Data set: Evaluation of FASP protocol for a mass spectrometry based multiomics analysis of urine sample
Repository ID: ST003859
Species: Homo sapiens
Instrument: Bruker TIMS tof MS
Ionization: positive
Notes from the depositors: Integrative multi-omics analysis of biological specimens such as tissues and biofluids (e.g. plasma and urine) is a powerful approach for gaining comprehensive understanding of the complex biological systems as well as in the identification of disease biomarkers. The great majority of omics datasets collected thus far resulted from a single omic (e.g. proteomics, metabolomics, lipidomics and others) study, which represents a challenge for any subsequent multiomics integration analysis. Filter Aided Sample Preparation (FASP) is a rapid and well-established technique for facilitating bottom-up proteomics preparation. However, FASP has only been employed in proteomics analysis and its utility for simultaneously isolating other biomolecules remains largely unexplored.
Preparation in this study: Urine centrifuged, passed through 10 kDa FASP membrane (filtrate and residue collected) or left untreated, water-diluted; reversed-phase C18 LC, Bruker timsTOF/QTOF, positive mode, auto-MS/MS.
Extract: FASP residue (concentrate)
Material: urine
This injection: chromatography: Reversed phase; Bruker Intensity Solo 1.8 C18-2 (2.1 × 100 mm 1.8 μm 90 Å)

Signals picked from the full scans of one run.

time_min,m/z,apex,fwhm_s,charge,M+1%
1.77,71.0490,2.2e3,8,-,-
1.78,243.1441,7.3e3,10,-,-
1.78,110.0707,4.8e3,8,-,-
1.78,57.0334,4.2e3,8,-,-
1.78,158.1168,4.1e3,10,-,-
1.78,100.0753,3.6e3,8,-,-
1.78,73.0282,2.8e3,13,-,-
1.79,251.1129,6.4e3,7,1,12
1.79,212.0037,4.7e3,12,-,-
1.79,749.2793,3.6e3,22,-,-
1.79,375.0518,3.0e3,22,1,22
1.80,283.0403,9.2e3,10,1,12
1.81,485.1352,1.0e4,9,1,31
1.81,257.1109,3.0e3,18,-,-
1.81,601.2064,2.7e3,17,-,-
1.81,353.0700,5.7e3,14,1,20
1.83,177.0388,9.1e3,15,-,-
1.83,316.1017,3.7e3,9,-,-
1.83,241.1286,3.6e3,9,-,-
1.83,238.0927,2.8e3,9,1,20
1.83,305.1332,2.8e3,10,-,-
1.83,115.0496,6.2e3,11,1,8
1.83,269.0732,5.8e3,12,-,-
1.83,84.0442,5.5e3,15,-,-
1.84,256.1029,1.2e4,13,-,-
1.84,247.0914,6.2e3,12,1,19
1.84,370.0965,3.6e3,11,-,-
1.84,229.0812,3.2e3,12,-,-
1.84,150.0576,2.4e3,9,-,-
1.84,345.0663,2.3e3,7,-,-
1.85,211.0694,5.5e3,10,1,17
1.86,227.0655,2.5e3,10,-,-
1.87,254.0875,7.3e3,10,-,-
1.87,189.0863,6.9e3,13,-,-
1.91,246.0792,5.2e3,13,-,-
1.91,262.1023,3.0e3,13,-,-
1.93,369.0407,4.8e3,17,1,21
1.93,542.0564,2.2e3,7,1,52
1.94,231.0968,9.4e3,19,1,12
1.95,357.0485,1.1e4,15,-,-
1.95,351.0301,6.6e3,22,1,19
1.95,307.0405,2.4e3,14,1,17
1.98,58.0650,9.3e3,2,-,-
1.98,56.0494,8.7e3,2,-,-
1.98,204.0859,8.6e3,2,-,-
1.98,55.0176,8.3e3,2,-,-
1.98,43.0178,8.3e3,2,-,-
1.98,82.0285,7.3e3,2,-,-
1.98,125.0338,6.8e3,11,-,-
1.98,657.2325,6.3e3,3,-,-
1.98,366.1374,5.9e3,2,1,19
1.98,163.0496,5.6e3,9,-,-
1.98,57.0333,5.5e3,2,-,-
1.98,167.0444,5.4e3,12,-,-
1.98,45.0334,5.3e3,2,-,-
1.98,54.0336,5.2e3,4,-,-
1.98,67.0540,5.1e3,2,-,-
1.98,60.0442,4.9e3,3,-,-
1.98,42.0337,4.7e3,2,-,-
1.98,44.0494,4.6e3,2,-,-
1.98,53.0385,3.8e3,2,-,-
1.98,148.0386,3.7e3,2,-,-
1.98,69.0332,3.5e3,3,-,-
1.98,38.9631,3.5e3,13,-,-
1.98,80.0495,3.5e3,8,-,-
1.98,88.0394,3.4e3,2,-,-
1.98,110.0706,3.3e3,2,-,-
1.98,41.0385,3.3e3,3,-,-
1.98,65.0384,3.1e3,6,-,-
1.98,39.0229,3.0e3,2,-,-
1.98,124.0501,3.0e3,15,-,-
1.98,57.0697,2.9e3,3,-,-
1.98,46.0650,2.5e3,6,-,-
1.98,116.0699,2.5e3,5,-,-
1.98,138.0548,2.5e3,3,-,-
1.98,72.0805,2.4e3,3,-,-
1.98,55.0542,2.2e3,4,-,-
1.98,152.0699,2.2e3,3,-,-
2.00,139.0496,2.4e3,13,-,-
2.03,112.0500,3.7e3,15,-,-
2.03,328.1036,3.3e3,11,-,-
2.04,226.0815,7.1e3,16,1,19
2.06,177.0865,2.5e3,14,-,-
2.08,294.1194,2.2e3,10,-,-
2.10,543.2204,4.6e3,4,2,50
2.11,351.1571,9.5e3,11,1,21
2.11,1010.8556,6.5e3,5,2,79
2.11,275.1591,6.0e3,10,1,16
2.11,157.0714,4.9e3,17,-,-
2.11,357.2121,3.9e3,5,1,29
2.11,712.7973,3.6e3,4,2,77
2.11,865.3090,3.2e3,4,2,69
2.11,703.2558,2.4e3,4,2,58
2.12,465.2139,1.0e4,4,3,75
2.12,245.1488,9.1e3,8,1,18
2.12,359.1913,8.5e3,4,1,14
2.12,697.3167,7.1e3,3,1,22
2.12,304.1493,5.9e3,12,1,17
2.12,406.1805,5.8e3,11,-,-
2.12,657.2329,5.2e3,7,1,32
2.12,371.1121,5.1e3,4,1,26
2.12,512.1960,5.0e3,5,1,34
2.12,368.1552,4.1e3,6,1,26
2.12,366.1379,3.7e3,5,-,-
2.12,828.2902,3.0e3,4,2,84
2.12,293.1230,2.9e3,8,-,-
2.12,784.2822,2.7e3,7,2,92
2.12,224.1385,2.2e3,4,-,-
2.12,576.2239,2.1e3,4,-,-
2.13,247.1385,1.1e4,4,-,-
2.13,330.1175,5.5e3,5,1,21
2.13,343.1615,5.1e3,4,-,-
2.13,282.1917,3.8e3,3,1,23
2.13,697.8183,2.7e3,4,2,57
2.13,313.0512,2.6e3,10,-,-
2.13,155.0810,2.5e3,5,-,-
2.13,392.1286,2.2e3,12,-,-
2.14,912.3519,4.3e3,3,1,32
2.14,228.0866,3.0e3,5,-,-
2.14,278.1130,2.7e3,3,-,-
2.14,273.1078,2.6e3,5,-,-
2.14,213.0965,2.2e3,4,-,-
2.15,84.0807,9.3e3,6,1,8
2.15,258.1075,8.9e3,5,-,-
2.15,1112.3953,4.3e3,4,2,103
2.15,144.1125,3.2e3,6,-,-
2.15,535.1873,2.9e3,4,-,-
2.15,352.0619,2.7e3,5,-,-
2.15,275.1337,2.4e3,5,-,-
2.16,190.1179,9.5e3,4,1,8
2.16,431.1818,5.3e3,4,2,36
2.16,260.1229,2.3e3,6,-,-
2.17,327.1290,5.6e3,5,1,19
2.17,245.1125,4.7e3,6,1,18
2.17,154.0861,3.6e3,6,-,-
2.17,219.0974,2.7e3,4,-,-
2.17,248.1125,2.5e3,6,-,-
2.18,391.1083,2.3e3,4,-,-
2.18,320.0968,2.3e3,7,-,-
2.18,484.2209,2.2e3,5,3,58
2.19,364.1163,4.6e3,8,-,-
2.19,247.1643,3.2e3,5,-,-
2.19,370.0726,2.9e3,6,-,-
2.20,126.0543,1.1e4,6,1,9
2.20,58.0649,3.5e3,8,-,-
2.20,227.1021,3.4e3,13,-,-
2.21,283.1394,1.1e4,6,1,25
2.21,160.1326,8.2e3,7,1,11
2.21,228.0973,6.5e3,7,1,14
2.21,182.0801,5.0e3,5,1,15
2.21,152.0085,3.0e3,10,-,-
2.21,233.1489,2.6e3,5,-,-
2.21,255.1333,2.3e3,9,-,-
2.22,300.1073,2.4e3,7,1,26
2.22,202.1797,2.4e3,6,-,-
2.22,160.0613,2.2e3,5,-,-
2.23,68.9969,1.1e4,17,-,-
2.23,193.0335,7.0e3,13,1,9
2.23,407.0413,5.0e3,13,-,-
2.23,697.1170,3.4e3,10,-,-
2.23,226.0693,2.3e3,11,-,-
2.24,337.0627,1.1e4,9,1,12
2.24,248.1484,9.5e3,6,1,17
2.24,175.0231,8.6e3,14,-,-
2.24,1057.1713,7.8e3,9,-,-
2.24,69.0081,5.6e3,10,-,-
2.24,865.1451,5.2e3,9,-,-
2.24,877.1429,4.1e3,6,2,66
2.24,276.1070,2.5e3,9,-,-
2.25,889.1433,7.9e3,10,1,37
2.25,402.0864,5.0e3,10,1,21
2.25,186.0755,4.8e3,9,-,-
2.25,673.1184,4.7e3,9,1,30
2.25,721.1156,3.5e3,10,1,32
2.25,1225.1979,2.8e3,7,1,53
2.26,505.0906,3.9e3,9,1,31
2.26,961.1574,3.0e3,6,2,70
2.26,175.0707,2.3e3,11,-,-
2.27,378.0880,5.7e3,11,1,16
2.27,1058.1742,3.7e3,10,1,37
2.27,129.0177,3.7e3,14,-,-
2.27,529.0893,3.6e3,9,1,24
2.27,141.0402,3.4e3,10,-,-
2.27,1074.1978,2.8e3,11,1,48
2.27,364.0619,2.6e3,13,-,-
2.27,1045.1718,2.4e3,6,-,-
2.27,70.0399,2.1e3,10,-,-
2.28,230.1128,4.0e3,7,-,-
2.28,53.0133,3.8e3,11,-,-
2.28,114.0546,3.7e3,13,-,-
2.28,139.0021,2.8e3,17,-,-
2.28,238.0714,2.4e3,13,-,-
2.29,149.0452,3.6e3,7,-,-
2.29,147.0282,2.2e3,13,-,-
2.30,216.0189,3.2e3,16,-,-
2.30,408.0499,2.8e3,11,-,-
2.30,322.0760,2.4e3,10,1,20
2.31,259.1644,3.5e3,9,-,-
2.31,714.1436,2.2e3,11,1,34
2.31,246.1329,2.1e3,8,-,-
